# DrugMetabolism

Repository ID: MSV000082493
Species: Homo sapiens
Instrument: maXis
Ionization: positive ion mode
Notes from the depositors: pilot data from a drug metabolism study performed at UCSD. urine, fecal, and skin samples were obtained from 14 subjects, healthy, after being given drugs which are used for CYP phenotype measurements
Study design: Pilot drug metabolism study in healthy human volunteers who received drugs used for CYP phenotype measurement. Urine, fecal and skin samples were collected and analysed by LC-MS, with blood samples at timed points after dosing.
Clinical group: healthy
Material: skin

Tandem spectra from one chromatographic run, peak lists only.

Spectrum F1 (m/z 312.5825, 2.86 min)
mz:
121.0968, 122.0924, 137.0545, 138.1238, 139.1094, 149.0561, 150.0572, 151.0334, 153.0494, 169.0658, 181.0463, 182.0535, 193.1212, 199.0734, 209.1140, 211.0709, 219.1397, 223.0761, 237.0959, 238.0990, 241.2195, 244.1875, 249.0676, 250.1065, 257.1886, 259.2031, 263.1779, 277.1791, 279.1351, 292.1339, 293.2070, 294.1736, 295.1300, 295.1651, 295.1927, 297.1489
Relative intensity:
7, 5, 5, 5, 6, 100, 9, 6, 5, 7, 10, 9, 6, 10, 11, 9, 4, 6, 21, 6, 5, 5, 5, 5, 8, 5, 5, 6, 19, 5, 5, 10, 12, 5, 9, 14

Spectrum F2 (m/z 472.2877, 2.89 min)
mz:
80.0453, 89.0536, 102.0642, 111.0669, 117.0878, 124.0737, 133.0821, 146.0895, 151.0359, 155.0907, 162.0645, 177.1105, 178.0780, 178.1086, 193.1169, 199.0949, 199.1235, 219.0700, 221.1349, 223.0762, 233.0741, 237.0912, 243.1375, 261.1078, 263.1185, 265.1359, 279.1313, 283.1537, 297.1503, 328.1161, 356.0865, 366.1143, 379.6612, 469.2758, 470.1482, 470.2792
Relative intensity:
10, 87, 20, 18, 20, 20, 100, 24, 11, 28, 9, 66, 10, 15, 9, 10, 35, 10, 14, 14, 21, 17, 15, 22, 16, 12, 11, 10, 18, 10, 12, 16, 11, 51, 10, 37

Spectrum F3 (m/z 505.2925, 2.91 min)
mz:
89.0539, 133.0818, 144.0737, 149.0544, 157.0300, 160.9892, 177.1120, 181.0462, 188.1013, 199.1227, 210.1168, 215.0198, 221.1449, 232.1351, 233.0796, 265.1456, 265.1601, 267.0531, 276.1556, 282.0941, 285.0620, 285.0990, 286.0638, 293.0967, 293.1313, 293.1805, 295.0487, 295.1505, 296.0456, 301.0672, 303.1161, 313.0583, 364.2026, 398.1894, 502.2638, 503.2435
Relative intensity:
66, 62, 71, 29, 14, 20, 45, 13, 43, 22, 21, 16, 13, 27, 28, 12, 13, 38, 12, 14, 32, 14, 12, 13, 26, 17, 86, 19, 29, 13, 23, 100, 13, 12, 16, 26

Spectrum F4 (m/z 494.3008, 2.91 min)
mz:
89.0528, 113.0546, 133.0816, 144.0764, 151.0367, 155.0950, 168.1048, 177.1083, 178.9970, 185.0752, 199.1227, 221.1376, 233.0747, 249.0375, 267.0510, 270.0724, 277.1295, 281.1358, 283.0783, 283.1527, 285.0630, 286.0238, 287.0885, 301.0949, 302.0994, 303.0277, 305.0275, 305.1195, 413.1618, 459.1371, 460.1305, 473.2664, 475.1992, 491.2209, 491.2630, 492.2561
Relative intensity:
28, 12, 86, 13, 41, 22, 17, 58, 17, 18, 24, 31, 24, 18, 28, 14, 21, 14, 17, 48, 37, 13, 16, 100, 12, 65, 17, 12, 18, 40, 15, 13, 14, 18, 27, 15

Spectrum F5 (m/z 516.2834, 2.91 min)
mz:
89.0525, 127.0337, 133.0802, 135.1141, 149.0578, 159.1199, 163.0589, 175.1463, 177.1080, 193.1560, 209.1502, 211.1671, 212.1719, 230.0675, 233.0756, 235.0950, 283.0244, 285.1110, 289.0829, 304.1236, 305.1035, 305.1382, 307.1541, 309.1330, 309.1736, 310.1678, 347.1358, 411.6924, 413.1542, 413.7099, 505.2973, 505.7910, 513.2731, 513.7847, 514.2656, 516.2833
Relative intensity:
4, 3, 4, 8, 6, 3, 3, 5, 3, 9, 8, 30, 8, 2, 12, 3, 2, 2, 3, 3, 4, 6, 13, 3, 4, 3, 3, 2, 2, 2, 4, 3, 7, 4, 4, 100

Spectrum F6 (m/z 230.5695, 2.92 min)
mz:
105.0278, 106.0310, 107.0326, 145.0140, 149.0574, 150.0584, 160.9866, 163.0246, 171.0987, 177.0419, 178.9993, 180.9950, 181.0364, 193.1252, 195.1346, 197.0101, 198.0118, 205.0104, 207.0532, 212.0945, 215.0212, 225.0627, 226.0663
Relative intensity:
100, 11, 2, 8, 25, 22, 19, 27, 2, 3, 22, 2, 10, 3, 2, 48, 2, 2, 18, 3, 27, 19, 3

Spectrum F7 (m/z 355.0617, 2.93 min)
mz:
105.0281, 108.0416, 122.0599, 127.0841, 130.0096, 132.0068, 135.0808, 149.0615, 156.0079, 157.0187, 182.0446, 183.0431, 184.0401, 191.0626, 191.1348, 192.0354, 200.0562, 201.0629, 202.0509, 219.1748, 230.0676, 238.1385, 248.0877, 251.1643, 252.0659, 267.0516, 285.0183, 285.0597, 286.0142, 287.0153, 335.1628, 352.2017, 353.0666, 353.1391, 353.1940, 355.0619
Relative intensity:
5, 7, 4, 4, 18, 7, 3, 6, 75, 5, 42, 6, 4, 4, 6, 4, 99, 7, 8, 4, 13, 4, 7, 4, 4, 6, 93, 10, 7, 32, 4, 4, 4, 4, 29, 100

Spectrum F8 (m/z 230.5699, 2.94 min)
mz:
87.0379, 95.0809, 97.0977, 105.0276, 106.0338, 107.0786, 109.0885, 125.0921, 131.0791, 142.9957, 145.0150, 145.0927, 149.0553, 150.0600, 160.9882, 161.1341, 163.0238, 167.1133, 178.9972, 180.0080, 181.0337, 181.9952, 182.0382, 184.0121, 185.1172, 197.0077, 207.0553, 207.0849, 211.1315, 212.0978, 213.0847, 215.0203, 225.0595
Relative intensity:
2, 2, 4, 100, 9, 4, 2, 7, 3, 2, 13, 2, 19, 10, 15, 3, 9, 2, 23, 3, 11, 2, 4, 3, 2, 17, 6, 3, 4, 3, 2, 23, 16

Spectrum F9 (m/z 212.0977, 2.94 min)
mz:
105.0279, 149.0558, 150.0593
Relative intensity:
30, 100, 10

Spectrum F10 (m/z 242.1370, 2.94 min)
mz:
85.0591, 95.0779, 99.0392, 101.0527, 105.0268, 123.0763, 125.0469, 129.0513, 131.0607, 139.1085, 145.0639, 152.1007, 156.1325, 163.1077, 165.0868, 168.1385, 170.0588, 177.1674, 181.1179, 189.0994, 195.1449, 195.1658, 196.1292, 197.1453, 198.0946, 206.1425, 207.0903, 207.1295, 208.1269, 210.0997, 219.0162, 223.1329, 225.1473, 226.1431, 240.1746, 242.1364
Relative intensity:
4, 4, 7, 5, 4, 5, 5, 4, 5, 11, 5, 5, 4, 5, 5, 13, 5, 6, 21, 4, 4, 4, 100, 7, 4, 4, 6, 4, 4, 5, 4, 12, 5, 4, 5, 65

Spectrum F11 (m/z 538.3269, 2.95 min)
mz:
87.0390, 89.0546, 102.0623, 117.0946, 124.0776, 133.0807, 139.0369, 146.0919, 151.0313, 155.1001, 164.1042, 166.0898, 177.1079, 185.0837, 189.1200, 199.1231, 209.1167, 221.1355, 230.0669, 233.0776, 243.1501, 252.1727, 257.0464, 265.1611, 325.1256, 325.1641, 331.1484, 337.1033, 362.2231, 374.2157, 451.1358, 501.2102, 527.2924, 535.2848, 535.7868, 536.2894
Relative intensity:
8, 49, 10, 7, 9, 100, 6, 11, 7, 20, 13, 6, 63, 7, 7, 17, 6, 28, 27, 19, 11, 6, 6, 14, 6, 9, 6, 13, 7, 6, 7, 6, 8, 25, 6, 16

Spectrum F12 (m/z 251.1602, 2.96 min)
mz:
122.0634, 137.0540, 147.1106, 151.1008, 171.1080, 179.0844, 187.1501, 193.1194, 204.1716, 205.0811, 209.1189, 212.0845, 219.0644, 222.0994, 224.0578, 234.1438, 238.0443, 241.1039, 247.0816, 251.1600
Relative intensity:
6, 8, 8, 7, 7, 8, 7, 6, 10, 6, 6, 5, 5, 9, 5, 5, 7, 6, 6, 100

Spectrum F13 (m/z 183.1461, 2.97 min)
mz:
75.0199, 80.9993, 85.0581, 90.9497, 95.0432, 95.0798, 99.0400, 99.0740, 123.1094, 131.9746, 138.0922, 140.9527, 141.9578, 155.0517, 155.9720, 156.1362, 159.0196, 159.9662, 163.0623, 164.0721, 165.0863, 165.1235, 166.1256, 167.1024, 169.0398, 175.0322, 183.1469
Relative intensity:
5, 6, 11, 6, 5, 5, 5, 4, 5, 7, 5, 8, 5, 7, 4, 100, 4, 11, 6, 10, 5, 5, 6, 4, 7, 7, 67

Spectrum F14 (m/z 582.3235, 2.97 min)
mz:
133.0793, 166.0892, 177.0847, 177.1052, 181.0483, 188.0985, 210.1136, 221.1384, 233.0725, 259.1765, 267.1551, 276.1505, 279.0919, 301.1036, 304.1547, 305.1274, 321.1940, 323.1770, 337.1083, 338.1043, 343.1057, 351.1837, 352.1006, 404.7420, 527.2728, 535.2849, 558.0159, 571.3354, 579.2516, 579.3373, 579.8361, 580.2592, 580.3129, 580.3439, 580.6813, 582.3224
Relative intensity:
7, 9, 3, 4, 6, 4, 7, 2, 2, 2, 8, 4, 2, 3, 3, 2, 2, 4, 6, 4, 3, 3, 2, 2, 2, 2, 3, 3, 3, 9, 6, 3, 9, 6, 2, 100

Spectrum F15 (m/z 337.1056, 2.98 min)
mz:
100.0456, 145.1015, 155.1058, 181.0510, 182.0505, 215.1637, 319.2006, 335.0850, 335.1111, 335.1823, 337.1035
Relative intensity:
1, 1, 1, 1, 2, 1, 1, 1, 1, 38, 100

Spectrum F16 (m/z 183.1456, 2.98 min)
mz:
85.0599, 95.0443, 99.0374, 100.8926, 107.9445, 109.0966, 120.0830, 123.0385, 124.9498, 128.0388, 141.9488, 143.0937, 147.1118, 155.0277, 155.1357, 156.1352, 159.9827, 162.0915, 165.0806, 167.1386, 171.0467, 173.0590, 181.0643, 183.1444
Relative intensity:
17, 7, 6, 7, 7, 7, 6, 7, 10, 11, 7, 11, 6, 10, 8, 100, 6, 10, 8, 6, 10, 7, 7, 56

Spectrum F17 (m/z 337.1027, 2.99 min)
mz:
149.0531, 181.0444, 225.1370, 233.0715, 283.1712, 301.2200, 311.0646, 319.2033, 335.1813, 337.1041
Relative intensity:
1, 1, 1, 1, 1, 1, 1, 1, 28, 100

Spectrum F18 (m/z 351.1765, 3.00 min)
mz:
93.0623, 127.0702, 171.0483, 173.0977, 179.0586, 183.2092, 201.1658, 221.1341, 224.1306, 229.0928, 235.0685, 235.0951, 244.0563, 244.1180, 246.1498, 248.1372, 254.1031, 261.1141, 265.1406, 277.1039, 290.1275, 293.1317, 294.1396, 306.1781, 311.1099, 315.1745, 320.1250, 321.6995, 332.1821, 333.1562, 333.1965, 345.1201, 349.1264, 349.1605, 349.1975, 351.1765
Relative intensity:
3, 3, 4, 4, 4, 3, 3, 5, 3, 3, 4, 38, 4, 4, 3, 3, 4, 3, 7, 8, 3, 13, 3, 3, 3, 3, 3, 3, 4, 3, 6, 3, 4, 31, 24, 100

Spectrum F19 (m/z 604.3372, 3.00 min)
mz:
87.0386, 89.0538, 124.0757, 133.0822, 155.0982, 177.1093, 188.0981, 199.1231, 210.1166, 221.1336, 243.1499, 265.1577, 273.0990, 277.1034, 291.1450, 295.1541, 321.1715, 323.1826, 335.1848, 337.1048, 351.1834, 353.2110, 358.8655, 365.1338, 372.2302, 393.2318, 417.1254, 451.1188, 457.2721, 575.0900, 593.3495, 593.8478, 601.3260, 601.8530, 602.3545, 604.3392
Relative intensity:
6, 40, 7, 52, 21, 21, 7, 23, 9, 31, 11, 6, 8, 15, 10, 6, 7, 6, 18, 20, 21, 10, 6, 19, 5, 7, 7, 6, 5, 6, 9, 7, 18, 12, 12, 100

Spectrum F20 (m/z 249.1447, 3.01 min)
mz:
84.0388, 101.0574, 125.0935, 147.9759, 151.1051, 164.0757, 171.0461, 177.0493, 188.0645, 191.0166, 208.0225, 208.1312, 223.0001, 228.1042, 230.1066, 233.0891, 236.1151, 240.0912, 240.1120, 241.1289, 249.1443
Relative intensity:
6, 5, 6, 3, 5, 4, 4, 4, 4, 4, 3, 5, 5, 7, 5, 4, 4, 6, 5, 3, 100

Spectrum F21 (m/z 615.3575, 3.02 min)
mz:
89.0510, 133.0796, 137.0605, 144.0765, 163.1259, 167.0677, 177.1133, 181.0475, 188.1029, 191.0664, 209.0717, 210.1118, 254.1445, 265.1028, 276.1493, 277.1007, 283.1652, 293.1338, 305.1304, 307.1698, 337.0982, 337.2125, 338.1232, 363.2159, 375.2227, 387.1434, 405.1942, 410.2043, 417.1576, 555.2914, 612.3118, 612.3733, 612.8405, 613.2330, 613.3279, 613.3585
Relative intensity:
31, 42, 35, 35, 30, 67, 83, 33, 51, 56, 33, 48, 43, 27, 33, 65, 60, 36, 60, 36, 39, 35, 30, 30, 38, 54, 31, 30, 59, 31, 53, 29, 39, 100, 77, 83

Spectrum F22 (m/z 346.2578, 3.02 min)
mz:
125.0907, 143.1181, 155.1033, 157.1059, 160.1269, 163.0777, 164.0751, 167.1824, 181.0392, 184.0707, 189.1090, 193.0101, 195.0452, 198.0887, 211.1311, 212.0956, 213.0322, 223.1295, 229.1620, 235.1305, 249.0850, 263.1490, 267.0797, 288.0639, 289.1932, 290.1802, 293.1807, 303.0363, 309.2104, 310.2408, 311.1753, 326.1630, 326.2063, 326.2542, 327.1376, 346.2563
Relative intensity:
11, 7, 10, 8, 15, 11, 12, 7, 7, 7, 12, 7, 7, 7, 18, 6, 7, 7, 8, 7, 7, 7, 7, 7, 7, 7, 9, 7, 9, 7, 8, 9, 9, 7, 8, 100

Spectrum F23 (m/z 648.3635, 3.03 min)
mz:
80.0470, 89.0534, 124.0792, 133.0835, 157.0986, 166.0846, 177.1030, 199.1215, 209.0799, 219.1339, 221.1172, 234.1369, 277.0924, 289.1901, 305.1311, 335.1825, 337.1016, 337.1980, 338.1091, 345.2028, 349.2010, 351.2048, 365.1415, 365.2032, 367.2135, 391.2039, 443.1909, 452.2741, 475.1512, 529.3197, 645.2879, 645.3276, 645.8786, 646.3274, 646.3837, 648.3633
Relative intensity:
4, 16, 3, 6, 3, 4, 12, 5, 4, 3, 4, 4, 4, 3, 7, 5, 100, 5, 12, 3, 4, 4, 4, 3, 4, 3, 8, 3, 3, 3, 3, 8, 9, 5, 8, 50

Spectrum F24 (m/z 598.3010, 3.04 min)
mz:
121.0989, 135.0829, 167.0714, 168.0927, 184.0694, 185.0830, 193.0559, 253.0699, 281.1616, 305.1377, 307.1711, 308.1718, 308.2037, 316.1186, 317.1384, 326.1323, 337.1021, 338.0817, 341.1003, 342.1400, 349.1815, 353.2077, 369.2119, 371.1198, 437.3835, 462.6746, 485.2381, 498.2310, 536.2797, 565.3058, 579.3329, 579.5829, 595.2478, 595.3470, 596.3344, 598.2998
Relative intensity:
7, 7, 11, 7, 100, 8, 7, 7, 9, 8, 11, 10, 10, 19, 7, 7, 16, 7, 10, 8, 13, 9, 9, 8, 8, 7, 9, 8, 9, 7, 7, 11, 11, 46, 23, 77

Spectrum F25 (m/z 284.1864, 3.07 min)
mz:
81.0270, 85.0574, 100.0345, 105.0252, 107.0430, 133.0844, 138.0687, 149.0555, 150.1199, 151.0332, 153.1249, 173.0393, 180.1269, 181.0521, 181.1164, 185.0847, 193.1163, 195.1304, 198.1473, 199.1040, 205.1187, 220.0867, 223.0771, 225.1495, 226.1466, 232.0720, 235.1787, 250.0983, 255.0898, 262.0776, 263.0861, 265.1406, 266.1183, 266.1689, 269.1319, 284.1824
Relative intensity:
7, 8, 7, 11, 14, 10, 8, 10, 8, 8, 7, 7, 8, 7, 9, 11, 10, 16, 10, 8, 13, 9, 10, 10, 9, 8, 7, 8, 8, 7, 10, 35, 10, 14, 7, 100

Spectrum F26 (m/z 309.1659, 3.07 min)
mz:
79.0466, 95.0425, 95.0805, 108.0800, 117.0673, 125.0553, 127.1093, 149.0969, 155.0017, 167.0022, 169.0840, 178.0739, 183.0965, 184.0543, 185.0238, 195.1198, 203.1138, 205.1149, 219.1642, 220.0957, 225.1408, 232.1226, 245.0468, 248.0869, 253.0906, 263.1846, 266.1439, 274.1666, 277.1139, 290.1020, 291.1233, 291.1932, 293.1837, 307.1588, 307.1842, 309.1661
Relative intensity:
4, 4, 8, 3, 4, 7, 4, 4, 4, 5, 4, 3, 3, 3, 3, 3, 3, 3, 3, 3, 3, 3, 5, 4, 4, 3, 4, 5, 4, 3, 3, 3, 3, 14, 11, 100

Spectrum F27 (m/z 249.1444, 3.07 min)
mz:
97.0626, 105.0280, 109.0556, 114.0270, 122.0670, 135.0776, 139.1068, 151.0270, 151.0743, 151.1023, 161.0776, 162.0756, 164.0637, 171.0629, 171.0795, 174.1101, 179.0701, 187.1041, 188.1105, 189.0885, 197.0653, 198.0117, 198.0836, 199.1048, 202.1091, 216.0991, 221.0782, 232.1310, 234.0691, 236.1168, 238.0068, 245.0645, 249.1444
Relative intensity:
8, 5, 5, 9, 5, 4, 5, 8, 5, 6, 4, 4, 4, 4, 7, 5, 4, 8, 7, 7, 6, 4, 6, 8, 6, 6, 5, 4, 5, 6, 4, 5, 100

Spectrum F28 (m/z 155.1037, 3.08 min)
mz:
81.0254, 85.0237, 89.0526, 91.0553, 93.0647, 95.0792, 99.0392, 99.0768, 101.0534, 109.0942, 113.0554, 113.9535, 119.0790, 125.0931, 127.1044, 136.1201, 137.0910, 139.0995, 140.0552, 149.0646, 152.0733, 155.1021
Relative intensity:
5, 11, 3, 4, 3, 35, 4, 15, 6, 21, 8, 3, 11, 2, 13, 3, 36, 3, 7, 5, 3, 100

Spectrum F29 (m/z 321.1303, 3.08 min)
mz:
109.0998, 119.0791, 123.0394, 137.0931, 138.0937, 139.0735, 152.0350, 165.0485, 172.0399, 184.0755, 186.0713, 195.0488, 205.0848, 205.1217, 211.9285, 217.1180, 219.0975, 223.1628, 233.1030, 236.0879, 238.0636, 245.1070, 251.1740, 255.1269, 264.0966, 267.0998, 278.1438, 286.1519, 289.1255, 302.1546, 303.1052, 305.1758, 319.1126, 319.1614, 319.1965, 321.1278
Relative intensity:
4, 10, 4, 3, 4, 5, 5, 4, 4, 3, 4, 5, 6, 6, 4, 4, 4, 4, 5, 5, 4, 5, 4, 5, 4, 5, 6, 4, 5, 4, 5, 6, 16, 6, 7, 100

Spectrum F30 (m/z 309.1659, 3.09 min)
mz:
107.0833, 113.0922, 123.0767, 125.0983, 127.1070, 137.0974, 145.0974, 147.1135, 149.0820, 165.1239, 166.1090, 169.1200, 179.0580, 183.0977, 184.0990, 199.1479, 203.0926, 205.0808, 213.1242, 217.0577, 223.0579, 223.0966, 226.1036, 245.0412, 255.1368, 256.0671, 263.0519, 285.0126, 291.1678, 292.1546, 292.1826, 293.1329, 294.2135, 307.1537, 307.1895, 309.1651
Relative intensity:
4, 4, 4, 6, 8, 4, 4, 8, 4, 4, 4, 4, 4, 4, 5, 4, 5, 4, 4, 4, 4, 6, 5, 4, 6, 4, 5, 5, 6, 5, 6, 4, 6, 13, 8, 100
